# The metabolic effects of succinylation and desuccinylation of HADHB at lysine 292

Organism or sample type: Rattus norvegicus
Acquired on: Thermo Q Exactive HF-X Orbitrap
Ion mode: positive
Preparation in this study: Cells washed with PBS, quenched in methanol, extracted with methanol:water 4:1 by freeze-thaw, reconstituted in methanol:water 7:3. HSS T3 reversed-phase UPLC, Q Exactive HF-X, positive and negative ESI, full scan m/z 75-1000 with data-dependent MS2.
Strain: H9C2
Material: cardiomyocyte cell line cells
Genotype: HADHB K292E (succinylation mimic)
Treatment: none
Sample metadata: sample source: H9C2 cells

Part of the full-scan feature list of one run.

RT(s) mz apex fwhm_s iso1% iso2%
90 290.0855 3.2e6 7 - -
90 389.1310 2.3e6 8 - -
90 247.1289 1.2e6 14 - -
90 187.1441 9.0e5 6 - -
91 89.5071 5.6e6 35 - -
91 161.0185 2.0e6 13 - -
91 119.0355 8.8e5 8 - -
91 183.1012 8.8e5 39 - -
92 113.1158 1.0e6 6 - -
92 90.0918 1.9e6 164 - -
92 629.9411 9.5e5 19 - -
92 181.1223 8.9e5 24 - -
93 215.6422 1.2e6 10 - -
93 217.1801 9.8e5 26 - -
93 155.0703 9.5e5 13 - -
93 76.0649 8.2e5 20 - -
94 116.0531 4.5e6 12 - -
94 208.0052 2.4e6 73 - -
94 127.1118 2.1e6 53 - -
94 131.9745 9.7e5 25 - -
94 262.6389 9.3e5 10 - -
94 214.0886 8.9e5 8 - -
95 90.5265 6.5e6 100 - -
95 161.0959 9.9e5 13 - -
95 249.1261 9.6e5 15 - -
95 429.0887 9.1e5 10 - -
95 158.0128 1.4e6 23 - -
95 215.4865 1.3e6 19 - -
96 183.0807 6.6e6 76 - -
96 130.4922 2.1e6 88 - -
96 100.1126 2.0e6 11 - -
97 268.9981 1.6e6 13 - -
97 229.1432 8.4e5 25 - -
98 113.9638 4.5e6 84 - -
98 280.1630 3.3e6 158 - -
98 140.0021 2.5e6 76 - -
98 113.0601 2.3e6 63 - -
98 94.1039 1.7e6 21 - -
98 135.0806 1.2e6 42 - -
98 186.0341 7.1e6 93 - -
98 85.0766 3.5e6 4 - -
98 224.1281 3.1e6 254 - -
98 658.8907 1.6e6 33 - -
98 101.0716 1.3e6 10 - -
98 198.0975 1.1e6 22 - -
98 115.0505 9.4e5 4 - -
99 252.1096 4.7e6 8 - -
99 166.0646 1.9e6 5 - -
99 171.1377 1.3e6 44 - -
99 127.1232 9.4e5 22 - -
100 199.1690 3.6e6 114 - -
100 125.0961 2.3e6 58 - -
100 519.1367 2.3e6 50 - -
100 233.1498 1.8e6 16 - -
100 283.1638 1.6e6 10 - -
100 111.0919 1.5e6 10 - -
100 310.1120 1.0e6 4 - -
100 127.0868 9.5e5 35 - -
100 211.1330 9.0e5 16 - -
101 164.0740 4.9e6 12 - -
101 223.0641 2.3e6 53 - -
101 165.0513 1.7e6 107 - -
101 330.0090 1.5e6 17 - -
101 123.0806 1.1e6 28 - -
101 169.9772 1.0e6 22 - -
101 591.9819 3.5e6 49 - -
101 130.0862 2.7e6 27 - -
101 258.1629 2.4e6 10 - -
101 207.6390 2.3e6 10 - -
101 113.0965 1.7e6 25 - -
101 85.5909 1.6e6 42 - -
101 77.0392 1.5e6 8 - -
101 82.5377 1.5e6 29 - -
101 88.1127 1.2e6 28 - -
101 102.1115 9.5e5 6 - -
101 226.0972 9.4e5 20 - -
102 104.9929 8.3e6 60 - -
102 272.1103 2.3e6 8 - -
102 152.0163 1.5e6 32 - -
102 157.1223 1.5e6 55 - -
102 226.0241 1.2e6 10 - -
102 161.0809 1.1e6 25 - -
102 163.1241 1.1e6 12 - -
102 163.1411 8.4e5 6 - -
103 138.0915 4.7e6 16 - -
103 214.9876 3.7e6 35 - -
103 250.1281 2.8e6 7 - -
103 119.0900 1.9e6 40 - -
103 121.0780 1.9e6 8 - -
103 90.5076 1.4e6 49 - -
103 148.0754 1.3e6 10 - -
103 328.2114 1.2e6 4 - -
103 139.9823 1.1e6 52 - -
103 112.0761 9.2e5 24 - -
103 206.9916 9.1e5 49 - -
103 185.1534 8.6e5 40 - -
104 204.0869 2.4e6 12 - -
104 300.5117 2.0e6 7 - -
104 190.0864 1.8e6 8 - -
104 186.0758 1.5e6 19 - -
104 262.8078 1.3e6 10 - -
104 213.9827 1.3e6 146 - -
104 79.0549 1.2e6 9 - -
104 203.0895 1.1e6 10 - -
104 91.0548 9.8e6 10 - -
104 144.0805 5.9e6 8 - -
104 93.0704 4.1e6 11 - -
104 121.0650 3.2e6 16 - -
104 119.0735 2.5e6 9 - -
104 144.0657 2.2e6 57 - -
104 209.0919 1.7e6 9 - -
104 204.2269 1.7e6 15 - -
104 121.0786 1.6e6 7 - -
104 126.0553 1.5e6 44 - -
104 153.0110 1.2e6 24 - -
104 144.0238 1.2e6 37 - -
104 115.9646 1.0e6 27 - -
104 116.1075 1.0e6 50 - -
104 199.9997 8.7e5 7 - -
104 127.1234 8.3e5 6 - -
105 185.0488 5.3e6 8 - -
105 134.0270 2.9e6 7 - -
105 105.0703 2.3e6 10 - -
105 102.0470 2.3e6 10 - -
105 633.7860 1.9e6 9 75 -
105 88.0222 1.9e6 8 - -
105 207.1130 1.8e6 10 - -
105 301.6874 1.7e6 12 - -
105 232.6547 1.7e6 9 - -
105 166.6461 1.3e6 8 - -
105 112.8960 1.2e6 55 - -
105 280.0274 1.2e6 7 - -
105 318.1895 8.8e5 9 - -
106 122.0967 8.9e6 28 - -
106 438.9010 3.4e6 10 72 -
106 260.1609 1.6e6 11 - -
106 109.5218 1.5e6 38 - -
106 230.6468 1.5e6 4 - -
106 229.0991 1.3e6 10 - -
106 98.9882 1.1e6 6 - -
106 143.0700 1.1e6 46 - -
106 200.8063 1.1e6 9 - -
106 157.0969 9.9e5 7 - -
107 80.0500 1.0e7 37 - -
107 201.7957 2.1e6 9 - -
107 94.1040 1.5e6 29 - -
107 242.1180 1.4e6 7 - -
107 288.8273 1.1e6 12 - -
107 219.1746 1.0e6 51 - -
107 256.2637 1.0e6 54 - -
107 102.1198 8.6e5 7 - -
107 620.9346 5.8e6 56 - -
107 127.0502 3.2e6 10 - -
107 309.8714 1.7e6 14 57 -
107 238.1655 1.5e6 15 - -
107 259.0926 1.4e6 5 - -
107 157.0472 1.2e6 15 - -
107 329.6780 1.1e6 6 - -
107 128.1074 1.1e6 8 - -
107 229.1431 9.1e5 25 - -
107 268.0862 8.3e5 4 - -
108 280.1282 2.5e6 8 - -
108 115.0392 1.9e6 16 - -
108 96.0452 8.9e5 9 - -
108 237.0866 8.7e5 9 - -
109 201.4608 7.2e6 7 - -
109 508.0051 5.5e6 49 - -
109 236.1683 1.4e6 10 - -
109 169.9771 9.3e5 26 - -
109 215.4867 8.9e5 5 - -
109 226.0971 8.8e5 24 - -
110 343.8654 8.3e6 9 59 -
110 102.6173 4.0e6 50 - -
110 109.0453 1.8e6 10 - -
110 329.4278 1.5e6 11 - -
110 621.9391 1.0e6 25 - -
110 169.0858 8.3e5 8 - -
110 331.8414 1.8e6 4 50 -
110 310.8548 1.4e6 6 - -
110 387.6987 1.3e6 5 - -
110 286.5068 1.0e6 7 - -
110 204.3930 9.6e5 10 - -
110 187.1443 9.1e5 6 - -
111 271.6676 9.3e6 5 25 -
111 497.2573 2.4e6 4 - -
111 177.1020 1.7e6 10 - -
111 221.0925 1.1e6 10 - -
111 225.1494 1.0e6 4 - -
112 212.1183 8.2e6 7 34 -
112 186.9950 2.4e6 67 - -
112 317.6747 1.9e6 7 - -
112 215.0485 1.8e6 28 - -
112 265.1533 1.5e6 7 - -
112 108.0449 1.5e6 67 - -
112 542.3280 1.2e6 3 - -
112 337.5416 1.2e6 4 69 -
112 252.1539 1.1e6 8 - -
112 509.0077 8.5e5 8 - -
112 290.6450 8.4e5 3 - -
112 593.1573 8.4e5 17 - -
